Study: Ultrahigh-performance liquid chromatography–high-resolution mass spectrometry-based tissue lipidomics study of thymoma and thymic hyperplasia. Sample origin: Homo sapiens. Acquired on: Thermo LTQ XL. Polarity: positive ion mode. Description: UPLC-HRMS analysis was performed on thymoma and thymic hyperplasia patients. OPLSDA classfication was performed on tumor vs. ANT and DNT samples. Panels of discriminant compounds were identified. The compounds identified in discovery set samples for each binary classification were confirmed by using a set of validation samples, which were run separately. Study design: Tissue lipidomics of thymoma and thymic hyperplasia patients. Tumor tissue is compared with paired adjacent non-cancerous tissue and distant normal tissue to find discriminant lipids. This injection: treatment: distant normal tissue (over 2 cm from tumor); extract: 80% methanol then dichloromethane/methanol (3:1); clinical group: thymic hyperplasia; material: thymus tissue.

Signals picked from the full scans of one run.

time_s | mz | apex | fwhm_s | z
375 | 371.265 | 2.8e3 | 12 | -
375 | 386.360 | 2.6e3 | 7 | -
376 | 708.555 | 2.9e3 | 10 | -
376 | 686.555 | 2.6e3 | 20 | -
377 | 709.524 | 4.2e3 | 12 | -
378 | 384.337 | 1.1e4 | 23 | -
378 | 384.328 | 5.9e3 | 11 | -
378 | 430.398 | 2.7e3 | 4 | -
379 | 782.600 | 7.1e3 | 14 | -
379 | 782.541 | 5.5e3 | 12 | 1
379 | 804.550 | 3.5e3 | 18 | -
379 | 339.333 | 2.7e3 | 24 | -
380 | 424.451 | 4.4e4 | 10 | 1
380 | 722.510 | 1.1e4 | 9 | 1
381 | 729.589 | 1.9e4 | 16 | 1
381 | 429.436 | 5.3e3 | 4 | -
383 | 436.349 | 2.9e3 | 29 | -
383 | 768.589 | 2.8e3 | 24 | -
384 | 811.592 | 4.3e3 | 12 | -
384 | 131.118 | 3.6e3 | 9 | -
384 | 111.055 | 3.5e3 | 11 | -
384 | 789.667 | 3.1e3 | 25 | -
385 | 384.329 | 4.2e3 | 14 | -
385 | 213.005 | 3.7e3 | 22 | -
385 | 141.139 | 3.0e3 | 7 | -
386 | 151.096 | 3.7e3 | 14 | -
387 | 787.527 | 2.6e3 | 6 | -
388 | 703.547 | 5.0e3 | 9 | -
388 | 509.502 | 3.0e3 | 9 | -
389 | 240.181 | 2.7e3 | 12 | -
390 | 429.424 | 4.5e3 | 4 | -
390 | 732.573 | 2.6e3 | 4 | -
391 | 429.394 | 1.3e4 | 11 | 1
391 | 124.039 | 2.9e3 | 129 | -
392 | 429.417 | 1.1e4 | 24 | -
392 | 385.359 | 3.9e3 | 10 | -
392 | 518.565 | 3.6e3 | 18 | -
392 | 362.151 | 2.5e3 | 18 | -
393 | 724.526 | 8.4e3 | 14 | -
393 | 338.328 | 6.5e3 | 22 | -
393 | 790.572 | 6.4e3 | 12 | 1
393 | 161.107 | 2.5e3 | 9 | -
394 | 102.129 | 6.1e3 | 7 | -
394 | 516.425 | 3.1e3 | 112 | -
395 | 200.125 | 6.6e3 | 9 | -
395 | 338.321 | 4.6e3 | 16 | -
395 | 284.331 | 3.2e3 | 36 | -
395 | 486.470 | 2.5e3 | 35 | -
396 | 758.468 | 8.1e3 | 10 | 1
397 | 758.527 | 1.7e4 | 12 | 1
397 | 758.499 | 1.6e4 | 9 | 1
397 | 758.634 | 1.5e4 | 13 | -
397 | 834.599 | 1.2e4 | 12 | -
397 | 198.254 | 1.1e4 | 5 | -
397 | 384.323 | 4.5e3 | 14 | -
397 | 758.394 | 3.9e3 | 8 | 3
398 | 698.511 | 9.8e3 | 14 | 1
398 | 874.536 | 7.8e3 | 13 | -
398 | 796.522 | 4.7e3 | 11 | -
398 | 383.335 | 3.7e3 | 27 | -
398 | 393.290 | 2.9e3 | 45 | -
398 | 198.335 | 2.7e3 | 6 | -
399 | 189.645 | 9.8e3 | 12 | -
399 | 789.667 | 6.4e3 | 16 | -
399 | 572.440 | 5.2e3 | 9 | -
399 | 843.523 | 4.6e3 | 6 | -
399 | 189.896 | 4.1e3 | 15 | -
399 | 758.830 | 3.9e3 | 8 | -
399 | 914.527 | 3.4e3 | 9 | -
399 | 826.542 | 3.1e3 | 15 | -
399 | 428.391 | 2.9e3 | 61 | -
400 | 767.685 | 1.4e4 | 21 | 1
400 | 398.761 | 1.2e4 | 10 | 2
400 | 835.602 | 6.4e3 | 13 | -
400 | 385.341 | 5.4e3 | 9 | -
400 | 836.540 | 4.2e3 | 21 | -
400 | 777.540 | 4.0e3 | 7 | 2
400 | 725.529 | 3.9e3 | 25 | -
400 | 209.096 | 2.9e3 | 66 | -
400 | 352.321 | 2.7e3 | 41 | -
400 | 782.596 | 2.7e3 | 13 | -
401 | 780.550 | 2.4e4 | 12 | 1
401 | 200.123 | 7.5e3 | 15 | -
401 | 842.519 | 5.1e3 | 13 | -
401 | 225.149 | 4.6e3 | 9 | -
401 | 781.566 | 4.3e3 | 11 | -
401 | 942.524 | 4.2e3 | 9 | -
401 | 800.489 | 4.0e3 | 43 | -
401 | 618.352 | 3.2e3 | 31 | -
401 | 385.337 | 3.1e3 | 4 | -
401 | 241.545 | 2.6e3 | 24 | -
401 | 759.697 | 2.6e3 | 10 | -
402 | 758.535 | 2.4e4 | 16 | 1
402 | 758.511 | 2.2e4 | 10 | 1
402 | 758.626 | 2.1e4 | 11 | 1
402 | 758.642 | 1.8e4 | 11 | 1
402 | 198.259 | 1.1e4 | 24 | -
402 | 384.324 | 6.4e3 | 12 | -
402 | 104.070 | 6.0e3 | 10 | -
402 | 384.372 | 5.9e3 | 41 | -
